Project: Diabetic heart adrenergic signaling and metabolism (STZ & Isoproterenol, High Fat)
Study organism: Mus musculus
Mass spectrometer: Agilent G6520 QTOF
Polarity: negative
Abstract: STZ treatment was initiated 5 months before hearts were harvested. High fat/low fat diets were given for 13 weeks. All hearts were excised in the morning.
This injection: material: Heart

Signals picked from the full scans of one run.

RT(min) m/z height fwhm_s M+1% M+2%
24.32 294.891 1.7e3 142 - -
24.47 116.963 2.6e3 90 - -
24.50 194.924 2.9e3 10 - -
24.62 274.882 2.2e3 115 - -
24.64 442.018 2.2e4 12 14 -
24.64 397.866 2.0e3 217 - -
24.65 272.885 4.1e3 263 - -
24.65 464.000 3.2e3 12 19 -
24.67 505.990 5.3e3 32 17 -
24.67 474.844 2.9e3 52 39 31
24.69 196.905 2.4e3 74 - -
24.69 534.810 2.1e3 29 - -
24.70 263.006 5.9e3 31 - -
24.70 396.867 5.7e3 256 - -
24.72 830.100 5.6e3 13 32 25
24.72 456.833 1.7e3 33 - -
24.74 808.118 3.1e4 13 29 13
24.74 403.558 1.7e4 14 32 -
24.74 414.548 1.8e3 15 39 -
24.77 194.919 3.8e3 20 - -
24.80 155.948 2.6e3 327 - -
25.00 260.920 1.8e3 208 - -
25.05 194.927 2.7e3 11 - -
25.13 352.859 1.6e3 152 - -
25.17 233.045 1.6e3 32 - -
25.25 980.016 9.9e4 510 - -
25.28 194.925 2.6e3 15 - -
25.33 194.919 2.7e3 8 - -
25.35 981.019 2.2e4 510 - -
25.37 744.084 5.3e3 11 38 -
25.38 966.000 2.1e3 558 29 -
25.42 371.541 3.0e3 11 - -
25.43 314.908 1.6e3 11 - -
25.45 337.900 2.9e3 246 - -
25.45 156.948 2.5e3 216 - -
25.47 395.869 1.7e3 194 - -
25.57 312.909 3.7e3 109 - -
25.58 338.898 2.3e3 209 - -
25.60 136.938 6.0e3 496 - -
25.66 293.893 1.6e3 146 - -
25.70 154.949 1.9e4 486 - -
25.75 335.903 2.9e3 251 - -
25.76 336.900 9.6e3 324 - -
25.76 330.920 1.6e3 110 - -
25.78 274.883 2.2e3 99 - -
25.78 398.864 1.6e3 154 - -
25.80 194.924 3.0e3 24 - -
25.85 173.959 3.7e3 420 - -
25.85 440.874 1.9e3 244 - -
25.90 233.041 1.7e3 10 - -
25.93 258.923 1.1e4 467 - -
25.93 260.924 1.6e3 7 - -
25.95 314.907 1.8e3 120 - -
25.96 311.908 1.6e3 134 - -
26.01 257.926 2.9e3 141 - -
26.05 172.959 2.8e4 522 - -
26.10 259.924 2.2e3 69 - -
26.28 194.921 3.0e3 7 - -
26.38 196.906 2.8e3 79 - -
26.39 432.266 3.2e3 15 - -
26.41 366.890 2.0e3 140 - -
26.43 473.287 2.3e3 8 - -
26.43 515.287 2.1e3 40 - -
26.43 501.271 1.9e3 58 - -
26.43 486.257 1.7e3 18 - -
26.46 663.362 2.3e3 21 - -
26.46 488.277 2.0e3 15 - -
26.46 665.351 1.7e3 8 - -
26.46 681.354 1.7e3 11 - -
26.48 635.359 2.7e3 38 56 84
26.48 644.356 1.8e3 24 - -
26.48 446.274 1.8e3 19 - -
26.48 662.362 1.6e3 19 - -
26.49 661.371 2.8e3 22 - -
26.49 462.280 1.7e3 40 - -
26.51 607.382 3.9e3 23 - -
26.51 701.376 2.5e3 18 52 -
26.51 513.292 1.7e3 16 - -
26.51 691.363 1.7e3 12 - -
26.51 725.377 1.7e3 15 66 -
26.51 618.348 1.7e3 35 - -
26.51 656.340 1.6e3 18 - -
26.53 416.271 2.4e3 30 - -
26.53 682.360 2.2e3 15 - -
26.53 700.368 2.1e3 10 - -
26.53 683.355 2.0e3 18 - -
26.53 674.367 1.8e3 29 - -
26.53 608.372 1.7e3 18 - -
26.53 741.375 1.7e3 12 - -
26.53 685.358 1.6e3 20 - -
26.53 619.338 1.6e3 12 - -
26.53 736.364 1.6e3 20 - -
26.53 658.345 1.6e3 13 - -
26.54 697.353 2.8e3 17 53 -
26.54 727.367 2.5e3 22 56 85
26.54 645.358 2.2e3 24 - -
26.54 473.283 2.2e3 48 - -
26.54 671.346 2.0e3 25 60 -
26.54 715.374 1.8e3 17 - -
26.54 739.373 1.7e3 17 - -
26.54 517.284 1.7e3 14 - -
26.54 657.343 1.6e3 10 - -
26.54 713.359 1.6e3 23 - -
26.54 592.334 1.6e3 39 - -
26.56 699.382 4.4e3 19 52 -
26.56 755.393 2.2e3 22 66 73
26.56 709.359 2.0e3 32 - -
26.56 656.349 1.7e3 10 - -
26.58 407.282 6.3e3 56 - -
26.58 489.284 3.5e3 46 - -
26.58 643.364 3.0e3 25 - -
26.58 475.302 2.1e3 27 - -
26.58 711.355 2.0e3 24 - -
26.58 675.365 2.0e3 33 - -
26.58 735.375 1.7e3 11 - -
26.58 737.370 1.7e3 25 - -
26.59 617.351 3.2e3 37 - -
26.59 753.381 2.8e3 16 57 -
26.59 591.337 2.4e3 33 - -
26.59 765.379 1.7e3 14 77 85
26.59 681.363 1.6e3 18 - -
26.61 461.279 4.8e3 55 - -
26.61 476.328 1.7e3 15 - -
26.61 809.422 1.6e3 18 - -
26.63 503.280 2.7e3 49 - -
26.63 435.284 2.5e3 41 - -
26.63 791.388 2.1e3 14 50 74
26.63 765.365 1.7e3 18 - -
26.63 339.036 1.6e3 34 - -
26.63 423.278 1.6e3 54 - -
26.64 275.222 2.7e3 36 - -
26.66 449.292 3.5e3 47 - -
26.66 447.277 3.3e3 61 - -
26.66 459.310 2.3e3 38 - -
26.66 463.283 2.2e3 42 - -
26.66 737.377 1.6e3 17 - -
26.68 581.370 3.8e3 42 40 -
26.68 673.367 3.7e3 29 - -
26.68 735.368 2.2e3 14 - -
26.71 433.298 1.0e4 48 32 -
26.71 487.286 5.5e3 52 - -
26.71 369.122 1.6e3 10 - -
26.73 390.256 2.4e3 52 - -
26.73 408.283 1.8e3 53 - -
26.73 242.179 1.8e3 9 - -
26.74 403.014 2.7e3 12 - -
26.76 455.137 3.9e3 14 33 55
26.78 325.035 1.8e4 15 22 44
26.78 289.060 1.4e4 14 22 -
26.78 401.150 2.7e3 10 - -
26.78 509.134 1.8e3 4 37 -
26.78 488.295 1.8e3 9 - -
26.79 211.082 7.1e4 12 15 6
26.79 93.037 4.6e4 11 8 -
26.79 271.104 3.0e4 11 18 6
26.79 59.017 2.9e4 12 - -
26.79 157.126 4.5e3 8 - -
26.79 679.220 4.0e3 8 58 59
26.81 230.989 2.1e3 13 - -
26.81 563.121 2.1e3 9 57 61
26.81 174.061 1.6e3 101 - -
26.83 448.277 1.7e3 32 - -
26.83 393.034 1.6e3 12 - -
26.86 309.104 2.2e3 12 - -
26.88 475.302 1.7e3 45 - -
26.88 416.273 1.7e3 41 - -
26.89 399.056 2.6e3 18 32 55
26.92 171.141 4.2e3 9 12 -
26.92 280.985 2.4e3 9 - -
26.94 196.907 2.5e3 58 - -
26.94 473.290 1.6e3 15 - -
26.97 330.981 3.7e3 8 - -
26.97 394.978 1.6e3 8 - -
26.99 285.101 2.0e4 14 24 11
26.99 248.976 4.6e3 36 - -
26.99 345.109 3.0e3 8 - -
27.04 380.979 7.0e3 8 - -
27.04 444.976 3.1e3 9 - -
27.04 522.113 1.9e3 25 - -
27.09 466.134 3.4e3 15 - -
27.11 430.976 6.9e3 8 - -
27.11 494.972 3.3e3 8 - -
27.12 199.173 2.1e3 10 - -
27.14 519.113 1.0e4 30 43 56
27.17 544.969 2.0e3 9 - -
27.21 480.974 3.5e3 8 - -
27.26 465.143 9.4e3 7 39 22
27.26 543.103 3.2e3 22 - -
27.29 265.151 1.2e4 8 15 6
27.31 359.122 3.8e3 17 35 21
27.34 227.204 5.6e3 10 16 -
27.34 176.899 1.6e3 21 - -
27.36 465.158 7.9e3 8 - -
27.37 544.106 1.8e3 20 - -
27.39 405.159 9.6e4 19 31 13
27.39 441.136 8.3e4 19 31 47
27.39 466.167 2.9e3 6 - -
27.41 427.142 3.1e3 18 - -
27.46 311.171 4.2e3 11 26 -
27.46 241.220 4.1e3 12 - -
27.54 421.229 1.4e4 9 24 9
27.54 713.188 1.8e3 42 58 49
27.55 293.181 5.8e3 8 13 -
27.60 325.187 5.0e3 11 22 -
27.62 310.904 2.0e3 52 - -
27.65 255.236 2.3e4 11 18 -
27.69 337.209 1.9e3 7 - -
27.69 307.199 1.8e3 10 - -
27.69 195.909 1.6e3 180 - -
27.75 339.203 2.4e3 14 29 17
27.77 196.906 1.9e3 99 - -
27.79 515.154 4.3e3 23 40 57
27.80 479.178 4.3e3 25 43 -
27.82 269.251 2.3e3 16 - -
27.90 321.211 2.0e3 14 - -
27.92 176.902 1.6e3 22 - -
28.00 285.100 1.7e3 15 - -
28.04 233.046 1.6e3 11 - -
28.15 283.267 1.5e4 15 24 3
28.20 443.134 1.6e3 24 - -
28.20 233.048 1.6e3 24 - -
28.27 174.957 1.8e3 77 - -
28.27 176.901 1.7e3 25 - -
28.37 601.236 2.8e3 33 - -
28.37 289.061 2.1e3 75 - -
28.37 659.200 2.0e3 96 - -
28.42 247.047 2.5e3 176 - -
28.43 635.210 1.6e4 37 51 59
28.43 599.234 1.2e4 36 52 -
28.43 367.246 3.0e3 52 - -
28.43 639.211 1.6e3 39 38 -
28.45 331.270 1.4e4 52 25 8
28.47 391.291 8.9e3 52 27 -
28.82 176.900 1.9e3 43 - -
28.85 325.030 2.0e3 102 - -
29.10 325.027 1.9e3 6 - -
29.10 332.273 1.9e3 133 - -
29.16 406.161 1.6e3 58 - -
29.30 390.313 2.2e3 57 - -
29.30 465.131 1.6e3 111 - -
29.33 330.293 3.0e3 58 - -
29.33 232.996 1.8e3 7 - -
29.41 329.290 1.0e4 70 - -
29.51 389.311 6.6e3 69 - -
29.51 289.062 2.3e3 46 - -
29.56 312.911 2.1e3 97 - -
29.56 265.150 1.7e3 97 - -
29.58 176.900 1.6e3 19 - -
29.59 232.998 1.7e3 27 - -
29.66 233.927 2.3e3 122 - -
29.68 210.934 2.3e3 127 - -
29.76 196.906 1.8e3 171 - -
29.89 234.923 2.3e3 16 - -
29.93 830.289 2.1e3 54 - -
29.94 443.133 1.7e3 98 41 -
29.96 793.310 2.4e3 58 64 -
30.01 275.109 1.8e3 214 - -
30.03 233.046 2.0e3 80 - -
30.04 829.286 2.7e3 50 - -
30.04 831.285 1.9e3 47 - -
30.09 247.049 2.8e3 11 - -
30.22 232.999 1.9e3 70 - -
30.22 285.100 1.6e3 64 22 -
30.26 234.925 1.9e3 168 - -
30.32 289.061 2.3e3 237 27 -
30.41 288.912 2.2e3 176 - -
30.44 176.899 1.9e3 14 - -
30.75 176.901 1.6e3 14 - -
30.80 263.008 1.9e3 96 - -
30.80 198.956 1.6e3 89 - -
30.82 285.100 1.7e3 36 - -
30.95 176.901 1.6e3 13 - -
31.00 285.103 1.8e3 8 - -
31.02 233.001 2.0e3 15 - -
31.05 312.912 2.0e3 7 20 -
31.14 285.100 1.6e3 10 - -
31.17 233.047 2.2e3 70 - -
31.19 257.926 1.6e3 45 - -
31.27 465.130 1.6e3 31 - -
31.32 233.926 1.6e3 23 - -
31.35 325.027 1.9e3 8 - -
31.43 232.999 1.9e3 19 - -
31.57 275.109 1.7e3 43 - -
31.65 233.002 2.0e3 27 - -
31.78 233.926 1.7e3 127 - -
31.92 233.045 2.0e3 6 - -
32.05 208.073 1.8e3 212 - -
32.10 233.047 2.0e3 11 - -
32.33 271.102 2.0e3 229 22 -
32.51 233.046 2.1e3 23 - -
32.68 176.900 2.3e3 127 - -
32.86 289.064 1.8e3 14 - -
32.96 233.046 2.1e3 23 - -
32.96 195.908 1.6e3 151 - -
33.14 257.926 1.6e3 132 - -
33.52 233.000 2.1e3 121 - -
33.71 176.898 1.7e3 27 - -
34.12 233.001 1.8e3 33 - -
34.22 285.100 2.0e3 213 - -
34.65 233.002 1.9e3 11 - -
